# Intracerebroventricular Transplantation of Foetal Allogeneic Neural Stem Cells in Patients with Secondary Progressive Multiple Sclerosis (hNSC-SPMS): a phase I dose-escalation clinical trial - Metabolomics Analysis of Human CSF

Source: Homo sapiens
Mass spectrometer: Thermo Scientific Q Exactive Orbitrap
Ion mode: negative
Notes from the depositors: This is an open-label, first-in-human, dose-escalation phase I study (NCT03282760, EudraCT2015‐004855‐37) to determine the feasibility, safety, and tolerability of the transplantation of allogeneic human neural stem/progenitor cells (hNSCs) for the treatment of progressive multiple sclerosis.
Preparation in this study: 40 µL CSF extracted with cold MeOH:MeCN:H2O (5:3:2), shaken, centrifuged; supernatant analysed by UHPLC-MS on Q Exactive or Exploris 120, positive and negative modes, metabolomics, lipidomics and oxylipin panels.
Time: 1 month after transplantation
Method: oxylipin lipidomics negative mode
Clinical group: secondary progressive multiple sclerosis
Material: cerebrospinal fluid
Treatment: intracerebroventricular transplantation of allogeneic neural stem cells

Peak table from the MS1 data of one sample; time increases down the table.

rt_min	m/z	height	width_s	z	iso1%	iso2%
3.48	173.0295	2.9e4	8	-	-	-
3.48	141.0545	2.3e4	12	-	-	-
3.48	214.1527	2.2e4	25	-	-	-
3.48	139.0501	2.2e4	2	-	-	-
3.48	291.1013	2.2e4	2	-	-	-
3.48	142.0498	2.0e4	33	-	-	-
3.49	118.9254	5.0e4	2	-	-	-
3.49	285.1262	3.2e4	4	-	-	-
3.49	231.9314	3.0e4	15	-	-	-
3.49	183.1019	2.4e4	13	-	-	-
3.49	194.9234	2.3e4	19	-	-	-
3.49	169.0860	2.1e4	32	-	-	-
3.49	210.9497	1.9e4	4	-	-	-
3.49	164.8944	4.9e4	17	-	-	-
3.49	161.8930	4.8e4	23	-	-	-
3.49	133.0395	3.5e4	18	-	-	-
3.49	128.0704	2.9e4	7	-	-	-
3.49	134.8638	2.8e4	9	-	-	-
3.49	190.0105	2.2e4	7	-	-	-
3.49	745.1387	2.1e4	9	-	-	-
3.49	273.1706	2.1e4	4	-	-	-
3.49	193.0976	2.0e4	26	-	-	-
3.49	169.0497	1.9e4	14	-	-	-
3.50	497.0927	1.5e5	26	-	-	-
3.50	156.8937	7.7e4	25	-	-	-
3.50	730.1788	7.5e4	34	-	-	-
3.50	226.9968	2.6e4	7	-	-	-
3.50	655.1596	2.8e5	184	-	-	-
3.50	180.9724	7.1e4	15	-	-	-
3.50	171.0190	3.2e4	25	-	-	-
3.50	584.1388	2.8e4	21	-	-	-
3.50	285.9422	2.1e4	12	-	-	-
3.51	187.1331	9.5e4	8	-	-	-
3.51	247.1697	6.4e4	3	-	-	-
3.51	199.9403	3.5e4	12	-	-	-
3.51	113.0230	2.4e4	12	-	-	-
3.51	647.1285	2.0e4	22	-	-	-
3.51	207.9308	1.9e4	10	-	-	-
3.51	178.9769	5.8e4	13	-	-	-
3.51	375.0417	3.6e4	3	-	-	-
3.51	235.9439	3.2e4	13	-	-	-
3.51	117.0179	2.9e4	27	-	-	-
3.51	255.1218	2.5e4	3	-	-	-
3.51	124.0390	2.2e4	10	-	-	-
3.51	646.1311	2.1e4	14	-	-	-
3.52	270.2073	1.7e5	3	1	20	-
3.52	137.0708	6.3e4	57	-	-	-
3.52	118.9254	5.2e4	5	-	-	-
3.52	128.0340	4.4e4	55	-	-	-
3.52	127.0864	4.3e4	22	-	-	-
3.52	146.9375	3.4e4	19	-	-	-
3.52	134.0459	3.2e4	19	-	-	-
3.52	191.9463	2.9e4	13	-	-	-
3.52	148.9790	2.6e4	16	-	-	-
3.52	119.0602	2.1e4	18	-	-	-
3.53	267.0722	3.3e4	8	-	-	-
3.53	235.9256	3.2e4	13	-	-	-
3.53	207.1133	2.4e4	10	-	-	-
3.53	419.0506	2.2e4	5	-	-	-
3.53	445.2964	2.0e4	2	-	-	-
3.53	339.9190	2.0e4	5	-	-	-
3.53	111.0074	1.9e4	22	-	-	-
3.53	193.9258	5.0e4	20	-	-	-
3.53	227.1282	4.6e4	7	-	-	-
3.53	134.0348	4.3e4	36	-	-	-
3.53	270.2150	3.5e4	4	-	-	-
3.53	145.9296	2.7e4	6	-	-	-
3.53	236.9118	2.5e4	8	-	-	-
3.53	279.9079	2.0e4	13	-	-	-
3.53	187.9409	2.0e4	13	-	-	-
3.54	249.9780	1.3e5	15	-	-	-
3.54	224.1654	7.1e4	2	-	-	-
3.54	283.1917	4.6e4	9	-	-	-
3.54	127.0386	2.9e4	6	-	-	-
3.54	209.1175	2.0e4	4	-	-	-
3.54	136.8932	2.6e4	16	-	-	-
3.54	261.9138	2.5e4	9	-	-	-
3.54	103.9188	2.2e4	12	-	-	-
3.54	239.9029	2.0e4	11	-	-	-
3.55	289.9367	8.8e4	21	-	-	-
3.55	149.9357	7.1e4	21	-	-	-
3.56	223.3753	2.5e5	4	-	-	-
3.56	160.8917	8.0e4	25	-	-	-
3.56	238.6718	6.9e4	6	-	-	-
3.56	358.0140	2.2e4	7	-	-	-
3.56	174.0010	1.9e4	7	-	-	-
3.56	222.6833	1.4e5	4	-	-	-
3.56	238.6771	6.3e4	5	-	-	-
3.56	255.1602	3.2e4	6	-	-	-
3.56	376.0244	2.9e4	4	-	-	-
3.56	377.0216	2.2e4	2	-	-	-
3.56	223.6810	2.1e4	4	-	-	-
3.56	501.0872	2.0e4	4	-	-	-
3.57	117.0544	1.9e5	57	-	-	-
3.57	431.2644	3.3e4	2	-	-	-
3.57	206.9722	1.9e4	13	-	-	-
3.57	191.1071	3.6e4	4	-	-	-
3.57	309.1704	2.4e4	4	-	-	-
3.58	459.2025	2.1e5	2	1	24	-
3.58	289.0690	3.7e4	5	-	-	-
3.58	303.9886	7.4e4	20	-	-	-
3.58	211.1332	5.8e4	8	-	-	-
3.58	167.1431	2.6e4	7	-	-	-
3.58	196.1416	2.4e4	1	-	-	-
3.58	127.0136	2.4e4	26	-	-	-
3.58	135.0551	2.3e4	33	-	-	-
3.58	111.0550	2.0e4	33	-	-	-
3.59	351.0343	1.6e5	4	1	20	47
3.59	195.1383	9.6e4	3	-	-	-
3.59	292.9950	4.1e4	3	-	-	-
3.59	127.0752	2.0e4	24	-	-	-
3.59	154.9951	1.9e4	8	-	-	-
3.60	515.1213	1.2e5	3	1	25	-
3.60	253.1441	2.3e4	3	-	-	-
3.60	190.9276	2.1e4	19	-	-	-
3.60	229.1800	4.8e4	3	-	-	-
3.60	209.1539	3.8e4	4	-	-	-
3.60	405.0896	3.0e4	4	-	-	-
3.61	315.0579	1.1e5	4	-	-	-
3.61	361.0634	4.2e4	4	-	-	-
3.61	243.0177	3.3e4	2	-	-	-
3.61	316.0573	2.8e4	3	-	-	-
3.61	223.1698	2.4e4	12	-	-	-
3.62	267.1604	3.4e4	13	-	-	-
3.62	317.0545	1.9e4	4	-	-	-
3.62	221.0816	2.4e5	5	1	14	-
3.62	223.3730	9.7e4	1	-	-	-
3.62	601.3227	7.1e4	3	1	29	-
3.63	325.2494	5.7e4	3	1	23	-
3.63	204.9399	2.9e4	24	-	-	-
3.63	419.0508	5.1e4	3	-	-	-
3.63	533.2388	2.9e4	3	-	-	-
3.63	223.1329	2.8e4	3	-	-	-
3.64	445.2959	2.1e5	2	1	27	-
3.64	567.3172	2.8e4	3	-	-	-
3.64	513.2836	2.7e4	2	-	-	-
3.64	427.0321	2.6e4	2	-	-	-
3.64	223.3790	2.0e4	3	-	-	-
3.65	182.0815	2.7e4	55	-	-	-
3.65	185.1175	8.1e4	36	-	-	-
3.66	167.0192	1.7e5	3	-	-	-
3.66	151.0052	1.2e5	3	-	-	-
3.66	187.0968	1.1e5	20	-	-	-
3.66	286.0646	5.9e4	3	-	-	-
3.66	150.9876	4.8e4	3	-	-	-
3.66	239.4428	4.6e4	4	-	-	-
3.66	118.9254	4.5e4	2	-	-	-
3.66	287.0618	4.1e4	3	-	-	-
3.66	251.1285	2.6e4	3	-	-	-
3.66	225.1126	6.3e4	2	-	-	-
3.66	449.1501	5.1e4	2	-	-	-
3.67	583.2563	2.5e5	2	1	36	-
3.67	239.1284	2.2e5	2	1	14	-
3.67	581.2405	5.5e4	2	1	35	-
3.67	307.1165	4.3e4	2	-	-	-
3.67	605.2383	4.2e4	2	-	-	-
3.67	154.0625	2.1e4	2	-	-	-
3.68	339.1813	3.0e4	2	-	-	-
3.70	222.6837	6.7e4	1	-	-	-
3.70	451.0223	3.8e4	2	-	-	-
3.70	343.2124	2.0e4	7	-	-	-
3.71	407.2802	9.4e4	2	1	27	-
3.71	269.1312	4.5e4	5	-	-	-
3.71	448.3069	3.5e4	2	-	-	-
3.71	273.1707	4.9e4	6	-	-	-
3.71	501.2048	4.5e4	5	1	34	-
3.72	346.1773	2.1e4	2	-	-	-
3.73	127.0385	2.8e4	11	-	-	-
3.73	318.0366	2.5e4	6	-	-	-
3.73	297.1336	2.1e4	6	-	-	-
3.73	552.1488	2.0e4	14	-	-	-
3.73	329.2334	2.1e5	3	1	18	-
3.73	255.2329	1.7e5	30	1	18	-
3.73	309.1707	1.2e5	2	1	22	-
3.73	301.0057	1.2e5	3	-	-	-
3.73	458.1729	6.8e4	2	-	-	-
3.73	283.2643	4.2e4	5	-	-	-
3.73	302.0222	3.5e4	2	-	-	-
3.73	242.1757	3.0e4	17	-	-	-
3.73	397.2210	2.9e4	3	-	-	-
3.73	315.0214	2.9e4	2	-	-	-
3.73	283.9946	2.9e4	2	-	-	-
3.73	626.1071	2.9e4	3	-	-	-
3.73	557.0866	2.4e4	2	-	-	-
3.73	241.2168	2.0e4	17	-	-	-
3.74	375.0244	3.0e5	2	1	27	16
3.74	301.0231	3.0e5	2	-	-	-
3.74	357.0139	2.9e5	2	1	23	18
3.74	227.1648	2.4e5	4	1	14	-
3.74	367.0292	1.6e5	2	1	24	56
3.74	241.0023	1.4e5	1	-	-	-
3.74	503.2286	1.3e5	2	1	31	-
3.74	558.1191	1.1e5	3	1	40	-
3.74	282.9948	1.1e5	3	-	-	-
3.74	259.0130	9.0e4	2	-	-	-
3.74	345.2281	7.7e4	2	-	-	-
3.74	421.0841	7.2e4	2	-	-	-
3.74	315.1369	7.0e4	2	-	-	-
3.74	323.2204	6.6e4	3	-	-	-
3.74	243.0179	6.6e4	2	-	-	-
3.74	573.3646	6.5e4	2	-	-	-
3.74	284.9744	6.3e4	1	-	-	-
3.74	669.4375	5.5e4	2	-	-	-
3.74	208.9755	4.8e4	3	-	-	-
3.74	554.1247	4.4e4	2	-	-	-
3.74	517.2438	4.2e4	2	-	-	-
3.74	559.0878	3.9e4	2	-	-	-
3.74	316.0572	3.3e4	3	-	-	-
3.74	435.0994	3.1e4	1	-	-	-
3.74	562.1257	3.1e4	2	-	-	-
3.74	658.1346	2.8e4	1	-	-	-
3.74	249.1530	2.7e4	10	-	-	-
3.74	225.3585	2.6e4	3	-	-	-
3.74	224.6546	2.2e4	3	-	-	-
3.74	243.1238	2.2e4	15	-	-	-
3.74	207.1383	2.1e4	1	-	-	-
3.74	556.0873	2.0e4	1	-	-	-
3.74	177.0912	2.0e4	3	-	-	-
3.74	553.0883	1.9e4	1	-	-	-
3.74	315.0579	1.5e5	3	-	-	-
3.74	351.0344	9.3e4	4	-	-	-
3.74	353.0311	4.8e4	3	-	-	-
3.74	118.9256	4.5e4	16	-	-	-
3.74	311.0629	3.9e4	3	-	-	-
3.74	295.1531	3.0e4	6	-	-	-
3.74	361.0633	3.0e4	2	-	-	-
3.74	157.0496	2.6e4	28	-	-	-
3.74	317.0543	2.3e4	2	-	-	-
3.74	401.2542	2.2e4	15	-	-	-
3.74	507.0300	2.2e4	1	-	-	-
3.74	147.0288	1.9e4	4	-	-	-
3.74	168.0657	1.9e4	31	-	-	-
3.75	236.1051	2.4e5	2	1	13	-
3.75	221.1543	1.9e5	2	1	13	-
3.75	422.1902	1.3e5	56	-	-	-
3.75	361.1633	1.2e5	2	1	21	-
3.75	411.1579	5.6e4	21	-	-	-
3.75	220.1463	4.3e4	2	-	-	-
3.75	405.0892	3.9e4	2	-	-	-
3.76	283.1104	1.9e5	2	1	15	-
3.76	309.0835	5.0e4	4	-	-	-
3.76	431.2650	4.3e4	2	-	-	-
3.76	279.1278	3.3e4	2	-	-	-
3.76	431.2285	2.8e4	3	-	-	-
3.76	241.1807	6.4e4	54	-	-	-
3.77	705.3284	2.7e5	2	1	43	15
3.77	467.2648	8.2e4	2	1	36	-
3.77	237.0436	6.2e4	4	-	-	-
3.77	695.2999	2.9e4	2	-	-	-
3.77	263.1651	2.4e4	2	-	-	-
3.77	127.0386	2.1e4	4	-	-	-
3.77	257.1757	2.2e5	3	1	15	-
3.77	583.2564	1.3e5	2	1	42	-
3.77	292.9951	4.5e4	4	-	-	-
3.77	279.1580	4.3e4	2	-	-	-
3.77	201.1127	3.6e4	29	-	-	-
3.77	438.2132	2.7e4	2	-	-	-
3.77	331.2491	2.5e4	3	-	-	-
3.77	253.1441	2.4e4	12	-	-	-
3.77	605.2379	2.0e4	2	-	-	-
3.78	445.2960	8.4e4	2	1	26	-
3.78	116.9196	4.5e4	35	-	-	-
3.78	393.2283	3.6e4	2	-	-	-
3.79	315.1811	3.3e4	7	-	-	-
3.79	179.0704	2.1e4	29	-	-	-
3.79	437.2904	2.0e4	2	-	-	-
3.79	215.1647	4.9e4	5	-	-	-
3.79	253.0750	3.8e4	3	-	-	-
3.80	343.2125	9.6e4	2	-	-	-
3.80	187.1332	7.5e4	6	-	-	-
3.80	431.2192	5.3e4	2	-	-	-
3.80	238.6783	2.4e4	5	-	-	-
3.81	341.2332	3.0e4	5	-	-	-
3.81	391.2855	2.5e4	3	-	-	-
3.82	285.1343	1.3e5	3	1	13	-
3.82	211.0606	3.9e4	2	-	-	-
3.82	431.2647	3.7e4	2	-	-	-
3.82	221.1180	2.0e4	20	-	-	-
3.83	439.1526	3.2e4	18	-	-	-
3.83	411.2386	2.5e4	2	-	-	-
3.83	372.2388	2.2e4	2	-	-	-
3.83	375.0244	2.9e5	3	1	32	16
3.83	358.0135	6.4e4	2	-	-	-
3.83	359.0104	4.1e4	3	-	-	-
3.83	411.0010	3.1e4	3	-	-	-
3.83	327.1637	2.5e4	2	-	-	-
3.83	761.3547	2.5e4	4	1	52	-
3.83	249.1127	1.9e4	10	-	-	-
3.84	425.0533	6.8e4	2	-	-	-
3.84	365.0343	4.5e4	2	-	-	-
3.84	291.0160	2.5e4	3	-	-	-
3.85	431.0325	2.5e5	2	1	33	19
3.85	449.0432	5.2e4	3	1	30	-
3.85	311.2227	3.4e4	18	-	-	-
3.85	427.0497	3.2e4	2	-	-	-
3.85	209.0665	2.3e5	3	-	-	-
3.85	168.0187	2.2e5	2	1	8	-
3.85	150.9877	1.7e5	2	-	-	-
3.85	483.9981	1.0e5	3	1	28	-
3.85	243.1963	1.0e5	3	-	-	-
3.85	137.0263	9.5e4	3	-	-	-
3.85	275.0364	8.4e4	2	-	-	-
3.85	211.0458	6.6e4	2	-	-	-
3.85	384.9497	6.4e4	2	-	-	-
3.85	387.9882	6.0e4	2	-	-	-
3.85	384.9901	5.6e4	3	-	-	-
3.85	382.9490	5.0e4	2	-	-	-
3.85	378.9511	4.8e4	2	-	-	-
3.85	285.5664	4.7e4	2	-	-	-
3.85	284.5609	4.1e4	2	-	-	-
3.85	289.0588	4.1e4	2	-	-	-
3.85	329.0914	3.6e4	3	-	-	-
3.85	383.9499	3.6e4	2	-	-	-
3.85	495.2631	3.5e4	3	-	-	-
3.85	353.0405	3.3e4	3	-	-	-
3.85	431.1232	3.2e4	42	-	-	-
3.85	238.6727	3.1e4	6	-	-	-
3.85	495.2997	2.7e4	2	-	-	-
3.85	196.0139	2.6e4	2	-	-	-
3.85	386.9523	2.5e4	2	-	-	-
3.85	380.9490	2.5e4	2	-	-	-
3.85	475.1977	2.4e4	1	-	-	-
3.86	333.1380	2.9e5	2	1	16	-
3.86	195.0143	2.2e5	2	-	-	-
3.86	323.1842	4.9e4	3	-	-	-
3.86	381.9502	4.0e4	2	-	-	-
3.86	269.1761	2.6e4	14	-	-	-
3.86	243.0354	2.4e4	8	-	-	-
3.86	624.0503	2.3e4	2	-	-	-
3.86	168.9984	2.1e4	2	-	-	-
3.86	319.0334	2.0e4	3	-	-	-
3.86	351.0344	7.8e4	3	-	-	-
3.86	243.0178	3.8e4	3	-	-	-
3.86	277.0334	3.2e4	3	-	-	-
3.86	213.0252	2.7e4	3	-	-	-
3.86	327.2176	2.5e4	20	-	-	-
3.86	226.9867	1.9e4	4	-	-	-
3.87	316.0568	2.9e5	2	-	-	-
3.87	317.0541	2.1e5	2	1	13	-
3.87	267.1238	1.1e5	2	-	-	-
3.87	201.1489	4.8e4	6	-	-	-
3.87	223.1334	2.8e4	2	-	-	-
3.87	353.0304	2.7e4	3	-	-	-
3.87	253.1809	2.2e4	5	-	-	-
3.87	237.1495	2.0e4	11	-	-	-
3.88	501.0515	3.6e4	5	1	42	47
3.88	433.0118	2.9e4	17	-	-	-
3.88	585.2854	2.1e4	5	-	-	-
3.89	387.2863	1.4e5	2	1	19	-
3.89	241.1443	9.0e4	5	1	15	-
3.89	197.1539	4.3e4	4	-	-	-
3.89	573.3645	1.9e4	4	-	-	-
3.90	375.0244	3.0e5	3	1	26	17
3.90	386.2911	4.2e4	2	-	-	-
3.90	393.1046	2.8e4	6	-	-	-
3.90	357.0139	2.7e5	3	1	26	20
3.90	211.0605	7.8e4	2	-	-	-
3.90	285.1342	7.6e4	3	-	-	-
3.90	418.3175	5.1e4	1	-	-	-
3.90	421.1566	3.8e4	2	-	-	-
3.90	411.0010	2.5e4	3	-	-	-
3.91	311.0628	6.2e4	2	-	-	-
3.91	225.1492	5.1e4	8	-	-	-
3.91	343.1914	4.2e4	1	-	-	-
3.92	302.0048	2.4e5	2	-	-	-
3.92	303.0023	1.6e5	2	-	-	-
3.92	427.0323	1.4e5	2	1	29	60
3.92	368.9932	1.1e5	2	-	-	-
3.92	437.0612	9.0e4	2	1	34	-
3.92	228.9657	7.3e4	2	-	-	-
3.92	481.0874	3.4e4	2	-	-	-
3.92	181.1589	2.9e4	7	-	-	-
3.92	343.0526	2.8e4	3	-	-	-
3.92	347.0111	2.7e4	2	-	-	-
3.92	271.0131	2.7e4	3	-	-	-
3.92	159.0084	2.6e4	1	-	-	-
3.92	304.0019	2.3e4	1	-	-	-
3.92	150.9877	1.6e5	3	-	-	-
3.92	447.0642	1.5e5	6	1	40	25
3.92	439.0531	1.0e5	2	1	30	-
3.92	211.0458	6.0e4	3	-	-	-
3.92	249.1491	5.8e4	2	-	-	-
3.92	235.0073	4.6e4	2	-	-	-
3.92	417.0718	2.9e4	3	-	-	-
3.92	444.9956	2.6e4	2	-	-	-
3.92	355.0348	2.3e4	2	-	-	-
3.93	375.0598	9.9e4	3	-	-	-
3.93	429.0471	5.1e4	2	-	-	-
3.93	160.9725	2.5e4	30	-	-	-
3.93	152.9670	2.0e4	1	-	-	-
3.93	450.0434	1.9e4	6	-	-	-
3.93	283.1552	1.2e5	2	-	-	-
3.93	435.0821	7.6e4	3	1	33	-
3.93	479.1083	5.6e4	2	1	39	-
3.93	313.2385	4.0e4	13	-	-	-
3.93	216.1235	3.0e4	33	-	-	-
3.94	431.0326	2.9e5	3	1	32	22
3.94	282.9948	1.2e5	6	-	-	-
3.94	335.0033	6.1e4	2	-	-	-
3.94	337.0003	3.2e4	2	-	-	-
